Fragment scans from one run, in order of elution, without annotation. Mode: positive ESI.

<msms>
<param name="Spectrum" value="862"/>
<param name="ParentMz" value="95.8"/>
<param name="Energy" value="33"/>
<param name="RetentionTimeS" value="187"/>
<peak_mz>94.9 95.9</peak_mz>
<rel_int>69.4 100.0</rel_int>
</msms>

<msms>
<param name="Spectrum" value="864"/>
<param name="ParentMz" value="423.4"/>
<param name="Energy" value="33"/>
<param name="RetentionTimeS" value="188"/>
<peak_mz>261.2 262.2</peak_mz>
<rel_int>100.0 10.6</rel_int>
</msms>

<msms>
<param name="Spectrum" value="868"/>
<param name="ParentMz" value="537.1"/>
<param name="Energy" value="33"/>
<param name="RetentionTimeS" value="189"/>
<peak_mz>343.2 357.3 375.2 505.3 519.2</peak_mz>
<rel_int>37.6 13.4 51.4 4.5 100.0</rel_int>
</msms>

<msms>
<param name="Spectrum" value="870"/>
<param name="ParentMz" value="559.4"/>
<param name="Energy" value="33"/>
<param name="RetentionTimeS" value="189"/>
<peak_mz>483.4 527.4 528.4 541.3</peak_mz>
<rel_int>4.1 100.0 25.2 8.1</rel_int>
</msms>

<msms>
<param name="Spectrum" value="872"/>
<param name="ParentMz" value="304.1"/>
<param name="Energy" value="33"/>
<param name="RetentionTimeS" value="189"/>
<peak_mz>199.1 285.9 286.8</peak_mz>
<rel_int>16.4 11.4 100.0</rel_int>
</msms>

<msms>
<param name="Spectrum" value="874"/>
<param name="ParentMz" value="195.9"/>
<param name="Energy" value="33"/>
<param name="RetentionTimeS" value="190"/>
<peak_mz>163.1 163.9 177.0 178.0 181.8</peak_mz>
<rel_int>14.3 100.0 5.5 5.6 4.7</rel_int>
</msms>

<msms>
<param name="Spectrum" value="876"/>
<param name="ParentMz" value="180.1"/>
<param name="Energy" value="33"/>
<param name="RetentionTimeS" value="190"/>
<peak_mz>131.9 133.0 134.0 135.0 148.1 151.1 160.9 162.2 162.9</peak_mz>
<rel_int>10.0 54.3 59.5 12.4 6.0 4.0 8.3 18.6 100.0</rel_int>
</msms>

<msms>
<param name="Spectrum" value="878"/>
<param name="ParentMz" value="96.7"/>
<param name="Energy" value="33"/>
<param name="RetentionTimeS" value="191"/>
<peak_mz>95.8 96.9</peak_mz>
<rel_int>92.6 100.0</rel_int>
</msms>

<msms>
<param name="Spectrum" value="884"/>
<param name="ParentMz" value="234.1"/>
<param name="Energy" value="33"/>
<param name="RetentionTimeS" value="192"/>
<peak_mz>217.1</peak_mz>
<rel_int>100.0</rel_int>
</msms>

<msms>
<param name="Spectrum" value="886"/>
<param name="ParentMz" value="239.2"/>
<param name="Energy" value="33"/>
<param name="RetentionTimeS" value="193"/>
<peak_mz>133.1 151.1 163.1 164.1 180.1 192.0 193.1 194.1 195.1 197.1 203.1 205.5 207.2 210.1 211.2 220.0 221.0 222.1</peak_mz>
<rel_int>25.9 10.6 19.6 9.2 11.7 35.8 28.5 18.3 14.9 80.0 10.0 25.5 9.2 22.4 49.8 57.1 100.0 34.6</rel_int>
</msms>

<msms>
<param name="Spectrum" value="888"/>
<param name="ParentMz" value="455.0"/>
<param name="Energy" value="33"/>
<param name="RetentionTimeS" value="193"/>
<peak_mz>239.1</peak_mz>
<rel_int>100.0</rel_int>
</msms>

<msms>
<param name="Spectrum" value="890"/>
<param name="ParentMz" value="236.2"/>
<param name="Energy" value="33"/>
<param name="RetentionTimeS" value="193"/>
<peak_mz>218.2 219.2</peak_mz>
<rel_int>100.0 24.5</rel_int>
</msms>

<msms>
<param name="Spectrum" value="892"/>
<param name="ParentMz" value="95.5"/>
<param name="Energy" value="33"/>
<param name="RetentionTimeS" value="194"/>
<peak_mz>66.9</peak_mz>
<rel_int>100.0</rel_int>
</msms>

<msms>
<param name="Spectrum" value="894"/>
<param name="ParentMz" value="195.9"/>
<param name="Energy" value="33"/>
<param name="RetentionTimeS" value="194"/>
<peak_mz>163.2 163.9 177.0 178.1 181.7</peak_mz>
<rel_int>15.3 100.0 6.4 5.9 5.8</rel_int>
</msms>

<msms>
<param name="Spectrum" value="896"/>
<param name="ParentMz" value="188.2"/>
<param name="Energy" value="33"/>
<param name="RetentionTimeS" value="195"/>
<peak_mz>170.0</peak_mz>
<rel_int>100.0</rel_int>
</msms>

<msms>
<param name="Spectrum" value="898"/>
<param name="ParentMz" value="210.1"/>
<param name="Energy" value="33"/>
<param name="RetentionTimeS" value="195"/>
<peak_mz>109.1 134.1 135.1 149.0 151.1 163.0 164.0 165.0 167.1 168.2 173.2 177.1 177.8 181.0 191.1 192.1 193.0 195.9</peak_mz>
<rel_int>6.4 16.3 16.3 10.4 38.6 7.7 10.2 6.4 45.8 5.3 8.5 34.2 100.0 9.7 45.9 37.6 53.8 8.8</rel_int>
</msms>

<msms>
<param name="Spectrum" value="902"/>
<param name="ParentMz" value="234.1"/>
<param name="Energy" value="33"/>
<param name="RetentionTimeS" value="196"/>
<peak_mz>217.0</peak_mz>
<rel_int>100.0</rel_int>
</msms>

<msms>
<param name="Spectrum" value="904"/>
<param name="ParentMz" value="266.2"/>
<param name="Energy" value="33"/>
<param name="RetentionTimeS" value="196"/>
<peak_mz>231.1</peak_mz>
<rel_int>100.0</rel_int>
</msms>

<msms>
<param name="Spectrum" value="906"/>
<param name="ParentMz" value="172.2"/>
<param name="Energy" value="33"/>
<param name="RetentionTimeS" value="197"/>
<peak_mz>153.0 154.2 155.0</peak_mz>
<rel_int>4.7 12.2 100.0</rel_int>
</msms>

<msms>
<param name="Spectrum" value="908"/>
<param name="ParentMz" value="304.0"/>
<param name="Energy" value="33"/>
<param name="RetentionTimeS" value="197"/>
<peak_mz>199.1 285.4 286.9</peak_mz>
<rel_int>17.7 4.8 100.0</rel_int>
</msms>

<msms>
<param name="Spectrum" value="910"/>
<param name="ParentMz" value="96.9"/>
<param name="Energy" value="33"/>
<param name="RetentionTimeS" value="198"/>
<peak_mz>69.0 96.9</peak_mz>
<rel_int>1.0 100.0</rel_int>
</msms>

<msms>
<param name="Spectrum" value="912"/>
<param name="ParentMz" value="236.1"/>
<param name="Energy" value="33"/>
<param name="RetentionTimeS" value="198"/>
<peak_mz>159.0 218.1 218.7</peak_mz>
<rel_int>100.0 8.0 10.9</rel_int>
</msms>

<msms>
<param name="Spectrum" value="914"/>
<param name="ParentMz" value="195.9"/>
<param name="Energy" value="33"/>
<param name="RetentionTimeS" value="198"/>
<peak_mz>163.2 164.0 177.1 178.1 181.6</peak_mz>
<rel_int>21.2 100.0 5.8 5.4 6.6</rel_int>
</msms>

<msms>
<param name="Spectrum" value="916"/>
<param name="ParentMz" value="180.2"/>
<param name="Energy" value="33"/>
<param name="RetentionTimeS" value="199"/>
<peak_mz>132.1 132.9 133.9 135.0 148.0 151.1 161.1 162.2 163.1</peak_mz>
<rel_int>13.9 63.9 75.2 15.9 6.2 4.2 10.1 19.7 100.0</rel_int>
</msms>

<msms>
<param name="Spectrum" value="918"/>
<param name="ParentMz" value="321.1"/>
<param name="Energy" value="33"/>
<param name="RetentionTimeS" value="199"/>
<peak_mz>182.0 302.9</peak_mz>
<rel_int>100.0 27.0</rel_int>
</msms>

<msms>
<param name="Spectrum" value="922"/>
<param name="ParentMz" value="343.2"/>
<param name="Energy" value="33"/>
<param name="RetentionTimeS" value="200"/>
<peak_mz>204.1 205.2 206.1 207.1 208.1 281.1 282.2 325.2 326.2</peak_mz>
<rel_int>29.7 4.2 28.8 100.0 7.6 32.5 6.5 28.8 8.7</rel_int>
</msms>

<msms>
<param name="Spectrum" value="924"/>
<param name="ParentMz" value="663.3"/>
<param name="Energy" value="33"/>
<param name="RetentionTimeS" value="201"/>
<peak_mz>343.2</peak_mz>
<rel_int>100.0</rel_int>
</msms>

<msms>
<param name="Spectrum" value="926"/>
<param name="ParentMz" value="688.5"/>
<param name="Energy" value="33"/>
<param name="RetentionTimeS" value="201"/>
<peak_mz>494.2 525.6 526.3 656.3</peak_mz>
<rel_int>94.0 10.2 100.0 30.9</rel_int>
</msms>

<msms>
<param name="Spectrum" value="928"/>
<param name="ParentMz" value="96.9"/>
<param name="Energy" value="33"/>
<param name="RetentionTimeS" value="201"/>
<peak_mz>69.0 97.0</peak_mz>
<rel_int>0.9 100.0</rel_int>
</msms>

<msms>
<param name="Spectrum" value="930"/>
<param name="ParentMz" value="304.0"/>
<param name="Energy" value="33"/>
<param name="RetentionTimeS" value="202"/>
<peak_mz>199.1 285.4 286.9</peak_mz>
<rel_int>18.7 9.4 100.0</rel_int>
</msms>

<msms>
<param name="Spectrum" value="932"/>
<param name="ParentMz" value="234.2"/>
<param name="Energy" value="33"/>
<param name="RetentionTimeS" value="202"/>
<peak_mz>217.1</peak_mz>
<rel_int>100.0</rel_int>
</msms>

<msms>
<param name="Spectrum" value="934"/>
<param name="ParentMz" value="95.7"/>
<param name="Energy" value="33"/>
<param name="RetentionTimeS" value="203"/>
<peak_mz>94.8 95.9</peak_mz>
<rel_int>51.1 100.0</rel_int>
</msms>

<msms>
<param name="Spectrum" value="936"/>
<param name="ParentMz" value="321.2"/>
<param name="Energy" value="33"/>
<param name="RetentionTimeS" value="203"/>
<peak_mz>182.0 303.0</peak_mz>
<rel_int>100.0 13.9</rel_int>
</msms>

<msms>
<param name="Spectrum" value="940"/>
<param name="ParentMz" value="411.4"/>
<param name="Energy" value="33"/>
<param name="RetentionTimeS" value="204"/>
<peak_mz>203.2 231.2 353.3 354.3 393.3</peak_mz>
<rel_int>6.9 6.4 100.0 18.6 7.0</rel_int>
</msms>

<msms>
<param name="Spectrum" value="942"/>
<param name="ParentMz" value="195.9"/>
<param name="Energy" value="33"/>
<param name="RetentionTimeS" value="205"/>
<peak_mz>163.2 163.9 177.0 178.0 181.8</peak_mz>
<rel_int>23.5 100.0 31.0 7.8 6.3</rel_int>
</msms>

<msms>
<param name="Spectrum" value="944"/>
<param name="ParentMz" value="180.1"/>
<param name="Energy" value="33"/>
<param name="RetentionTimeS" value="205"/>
<peak_mz>132.0 133.0 134.1 135.1 148.1 161.0 162.0 163.0</peak_mz>
<rel_int>13.0 50.6 37.9 7.7 6.2 7.2 40.3 100.0</rel_int>
</msms>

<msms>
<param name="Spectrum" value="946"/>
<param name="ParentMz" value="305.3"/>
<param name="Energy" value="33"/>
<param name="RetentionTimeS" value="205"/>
<peak_mz>152.0 164.0 170.1 182.0 286.9 287.9</peak_mz>
<rel_int>6.8 14.6 5.8 11.4 100.0 5.9</rel_int>
</msms>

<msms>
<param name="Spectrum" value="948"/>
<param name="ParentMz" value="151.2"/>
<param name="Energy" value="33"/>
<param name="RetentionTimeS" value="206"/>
<peak_mz>123.0 124.0 151.0</peak_mz>
<rel_int>100.0 33.4 25.5</rel_int>
</msms>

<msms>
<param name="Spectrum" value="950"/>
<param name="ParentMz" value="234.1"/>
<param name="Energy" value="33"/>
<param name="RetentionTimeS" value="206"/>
<peak_mz>151.0 217.1</peak_mz>
<rel_int>12.5 100.0</rel_int>
</msms>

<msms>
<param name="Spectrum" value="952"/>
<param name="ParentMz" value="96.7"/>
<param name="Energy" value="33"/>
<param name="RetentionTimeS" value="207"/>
<peak_mz>68.9 96.8</peak_mz>
<rel_int>0.4 100.0</rel_int>
</msms>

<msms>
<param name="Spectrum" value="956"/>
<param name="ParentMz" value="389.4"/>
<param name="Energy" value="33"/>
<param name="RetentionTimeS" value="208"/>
<peak_mz>234.1 248.2 266.1 267.1 311.2 329.2 339.3 357.3 358.3 371.2 372.3</peak_mz>
<rel_int>9.0 6.0 13.1 15.9 6.0 7.4 15.2 100.0 19.1 73.9 14.0</rel_int>
</msms>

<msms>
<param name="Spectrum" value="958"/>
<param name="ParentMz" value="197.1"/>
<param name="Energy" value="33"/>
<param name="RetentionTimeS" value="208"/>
<peak_mz>135.1 161.2 163.8 165.0 178.9</peak_mz>
<rel_int>52.7 10.2 42.4 4.1 100.0</rel_int>
</msms>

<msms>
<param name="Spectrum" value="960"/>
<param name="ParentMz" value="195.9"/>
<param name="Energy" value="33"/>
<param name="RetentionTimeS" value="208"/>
<peak_mz>163.1 163.9 177.0 177.9 181.8</peak_mz>
<rel_int>20.9 100.0 6.2 4.8 4.1</rel_int>
</msms>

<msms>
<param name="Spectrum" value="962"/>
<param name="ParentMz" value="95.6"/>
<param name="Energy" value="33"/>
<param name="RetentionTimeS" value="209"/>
<peak_mz>94.9 95.9</peak_mz>
<rel_int>56.9 100.0</rel_int>
</msms>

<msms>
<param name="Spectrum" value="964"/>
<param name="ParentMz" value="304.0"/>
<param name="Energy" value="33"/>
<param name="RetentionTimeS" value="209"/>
<peak_mz>199.0 285.2 286.4 287.1</peak_mz>
<rel_int>24.8 7.6 40.1 100.0</rel_int>
</msms>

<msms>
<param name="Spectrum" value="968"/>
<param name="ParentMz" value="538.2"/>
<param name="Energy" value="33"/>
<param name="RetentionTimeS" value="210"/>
<peak_mz>299.2 323.2 325.1 341.1 375.2 376.2 503.0</peak_mz>
<rel_int>7.5 6.0 16.6 7.4 100.0 17.6 42.8</rel_int>
</msms>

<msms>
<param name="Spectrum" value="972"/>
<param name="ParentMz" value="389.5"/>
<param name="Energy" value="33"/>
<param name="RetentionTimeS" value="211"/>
<peak_mz>312.4 313.4 314.4 324.5 325.3 326.2 343.4 344.4 370.5 371.3 372.3</peak_mz>
<rel_int>7.5 100.0 26.9 5.6 41.3 19.7 15.3 8.3 10.1 73.1 40.1</rel_int>
</msms>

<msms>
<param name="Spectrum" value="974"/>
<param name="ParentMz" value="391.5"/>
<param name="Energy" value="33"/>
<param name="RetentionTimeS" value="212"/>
<peak_mz>149.0 313.2 314.3 315.3 325.3 326.3 327.4 344.4 372.3 373.3</peak_mz>
<rel_int>6.6 28.5 77.8 13.5 6.7 41.0 8.5 16.8 100.0 20.3</rel_int>
</msms>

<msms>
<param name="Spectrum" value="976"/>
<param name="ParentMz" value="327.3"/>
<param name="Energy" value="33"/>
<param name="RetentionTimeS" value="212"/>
<peak_mz>191.1 192.0 309.0</peak_mz>
<rel_int>100.0 17.3 28.0</rel_int>
</msms>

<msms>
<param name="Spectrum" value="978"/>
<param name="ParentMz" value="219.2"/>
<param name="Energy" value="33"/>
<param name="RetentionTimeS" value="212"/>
<peak_mz>69.9 88.0 101.9 105.9 174.2 200.2 201.2</peak_mz>
<rel_int>5.3 20.8 17.1 19.4 5.7 100.0 14.5</rel_int>
</msms>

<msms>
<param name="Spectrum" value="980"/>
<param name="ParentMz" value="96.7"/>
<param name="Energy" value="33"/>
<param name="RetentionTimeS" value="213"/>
<peak_mz>95.9 96.8</peak_mz>
<rel_int>100.0 89.8</rel_int>
</msms>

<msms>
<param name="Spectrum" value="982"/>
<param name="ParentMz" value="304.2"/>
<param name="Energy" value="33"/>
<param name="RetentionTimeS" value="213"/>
<peak_mz>199.1 285.5 286.2 286.8</peak_mz>
<rel_int>17.0 6.8 7.6 100.0</rel_int>
</msms>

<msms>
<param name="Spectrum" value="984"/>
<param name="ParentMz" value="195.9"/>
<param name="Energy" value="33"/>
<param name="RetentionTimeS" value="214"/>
<peak_mz>163.0 163.8 177.0 178.0</peak_mz>
<rel_int>18.6 100.0 4.7 5.0</rel_int>
</msms>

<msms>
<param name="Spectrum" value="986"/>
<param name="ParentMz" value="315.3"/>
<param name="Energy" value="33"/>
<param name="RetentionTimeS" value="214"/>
<peak_mz>148.0 192.1 193.1 243.2 255.1 256.2 269.2 271.2 272.2 273.2 274.3 285.3 287.3 288.3 297.2 298.2 300.1 301.2</peak_mz>
<rel_int>5.0 35.5 4.4 6.3 22.2 10.3 5.5 6.5 4.9 36.6 6.2 7.1 35.2 5.7 14.8 9.2 100.0 17.9</rel_int>
</msms>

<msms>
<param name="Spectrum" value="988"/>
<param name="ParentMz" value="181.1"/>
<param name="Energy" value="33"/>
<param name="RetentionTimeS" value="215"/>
<peak_mz>133.0 134.0 135.0</peak_mz>
<rel_int>56.0 100.0 27.0</rel_int>
</msms>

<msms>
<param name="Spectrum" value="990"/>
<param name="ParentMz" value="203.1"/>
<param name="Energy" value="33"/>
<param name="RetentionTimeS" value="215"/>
<peak_mz>124.9 158.3 159.0 160.0 167.9 170.0 184.2 185.1 186.1</peak_mz>
<rel_int>4.2 8.8 100.0 12.1 8.7 5.0 19.4 82.2 11.7</rel_int>
</msms>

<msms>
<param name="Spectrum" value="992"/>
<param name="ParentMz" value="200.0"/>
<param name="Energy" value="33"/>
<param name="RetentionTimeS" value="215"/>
<peak_mz>181.2 182.1</peak_mz>
<rel_int>4.7 100.0</rel_int>
</msms>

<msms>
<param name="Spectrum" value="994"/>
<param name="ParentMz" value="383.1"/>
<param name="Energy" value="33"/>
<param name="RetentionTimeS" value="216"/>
<peak_mz>202.2 203.1</peak_mz>
<rel_int>5.8 100.0</rel_int>
</msms>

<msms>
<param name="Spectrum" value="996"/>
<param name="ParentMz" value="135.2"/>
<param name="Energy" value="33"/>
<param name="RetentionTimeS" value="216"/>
<peak_mz>89.1 135.1</peak_mz>
<rel_int>2.6 100.0</rel_int>
</msms>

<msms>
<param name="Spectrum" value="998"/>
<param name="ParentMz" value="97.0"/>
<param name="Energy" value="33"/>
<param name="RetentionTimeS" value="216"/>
<peak_mz>95.9 96.9</peak_mz>
<rel_int>74.7 100.0</rel_int>
</msms>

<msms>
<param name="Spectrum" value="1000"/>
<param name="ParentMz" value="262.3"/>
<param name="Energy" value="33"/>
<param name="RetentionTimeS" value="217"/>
<peak_mz>200.2 201.3 244.3</peak_mz>
<rel_int>100.0 11.8 10.7</rel_int>
</msms>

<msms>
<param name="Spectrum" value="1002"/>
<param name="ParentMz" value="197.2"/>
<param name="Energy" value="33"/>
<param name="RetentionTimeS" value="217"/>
<peak_mz>163.0 164.1 165.1 177.9 179.1 180.1</peak_mz>
<rel_int>15.2 23.1 6.8 10.9 14.2 100.0</rel_int>
</msms>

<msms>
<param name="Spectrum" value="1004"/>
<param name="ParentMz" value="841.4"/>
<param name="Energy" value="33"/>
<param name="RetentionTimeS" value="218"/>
<peak_mz>401.4 522.3 626.5 629.5 643.4 647.4 652.4 670.4 679.5 684.4 791.5 809.4</peak_mz>
<rel_int>4.2 5.8 18.6 5.3 4.4 47.3 28.7 9.0 48.4 35.4 9.7 100.0</rel_int>
</msms>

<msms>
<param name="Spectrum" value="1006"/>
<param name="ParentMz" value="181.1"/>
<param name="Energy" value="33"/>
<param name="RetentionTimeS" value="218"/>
<peak_mz>132.2 133.1 134.1 135.1 163.0</peak_mz>
<rel_int>8.8 71.3 100.0 22.6 4.7</rel_int>
</msms>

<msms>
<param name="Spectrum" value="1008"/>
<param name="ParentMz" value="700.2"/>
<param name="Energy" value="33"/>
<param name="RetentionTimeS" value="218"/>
<peak_mz>506.3 538.2</peak_mz>
<rel_int>14.2 100.0</rel_int>
</msms>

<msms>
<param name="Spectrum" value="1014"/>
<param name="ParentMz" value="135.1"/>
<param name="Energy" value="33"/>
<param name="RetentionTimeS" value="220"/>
<peak_mz>88.9 106.9 135.0</peak_mz>
<rel_int>17.7 1.0 100.0</rel_int>
</msms>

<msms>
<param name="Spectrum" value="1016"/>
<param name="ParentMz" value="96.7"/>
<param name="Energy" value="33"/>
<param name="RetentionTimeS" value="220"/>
<peak_mz>68.9 97.0</peak_mz>
<rel_int>0.7 100.0</rel_int>
</msms>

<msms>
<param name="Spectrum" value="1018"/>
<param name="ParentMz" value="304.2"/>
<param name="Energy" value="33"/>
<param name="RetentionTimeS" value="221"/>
<peak_mz>199.1 285.5 286.4 287.0</peak_mz>
<rel_int>18.7 8.9 22.0 100.0</rel_int>
</msms>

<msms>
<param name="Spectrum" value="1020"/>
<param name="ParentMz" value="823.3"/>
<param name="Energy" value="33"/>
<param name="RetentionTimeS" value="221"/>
<peak_mz>357.2 629.5 643.4 661.3 805.2</peak_mz>
<rel_int>4.4 19.2 48.1 100.0 8.3</rel_int>
</msms>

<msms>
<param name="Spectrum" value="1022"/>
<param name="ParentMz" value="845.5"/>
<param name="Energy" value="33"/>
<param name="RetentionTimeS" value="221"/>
<peak_mz>541.3 769.6 813.5 814.5</peak_mz>
<rel_int>6.0 13.1 100.0 33.2</rel_int>
</msms>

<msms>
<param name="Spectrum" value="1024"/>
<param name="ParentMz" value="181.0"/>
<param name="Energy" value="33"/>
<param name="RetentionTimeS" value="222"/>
<peak_mz>132.1 133.1 134.1 135.0 162.0 163.0</peak_mz>
<rel_int>7.5 65.3 100.0 20.2 4.4 17.6</rel_int>
</msms>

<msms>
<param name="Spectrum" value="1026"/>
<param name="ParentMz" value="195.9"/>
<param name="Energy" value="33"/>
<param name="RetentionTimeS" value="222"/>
<peak_mz>163.1 164.0 177.0 178.0 181.8</peak_mz>
<rel_int>29.5 100.0 7.7 5.8 4.2</rel_int>
</msms>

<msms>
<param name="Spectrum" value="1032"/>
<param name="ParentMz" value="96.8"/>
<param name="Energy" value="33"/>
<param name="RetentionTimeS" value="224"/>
<peak_mz>68.9 96.9</peak_mz>
<rel_int>0.6 100.0</rel_int>
</msms>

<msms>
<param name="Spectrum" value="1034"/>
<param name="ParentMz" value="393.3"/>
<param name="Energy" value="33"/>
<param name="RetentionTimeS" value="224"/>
<peak_mz>149.0 150.1 167.0 185.1 201.1 203.0 231.2 261.5 262.1 273.2 279.1 280.2 303.1 333.4 361.3 374.5 375.3 376.3</peak_mz>
<rel_int>100.0 43.0 25.8 67.8 14.5 95.1 45.7 14.0 15.9 48.2 20.5 40.0 24.1 20.0 18.4 25.8 44.0 16.8</rel_int>
</msms>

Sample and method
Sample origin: Nicotiana tabacum
Material: leaf
Strain: White Burley
Method: LC-MS positive ion mode, Thermo LTQ
Dataset: M-CMV infected Nicotiana tabacum
Repository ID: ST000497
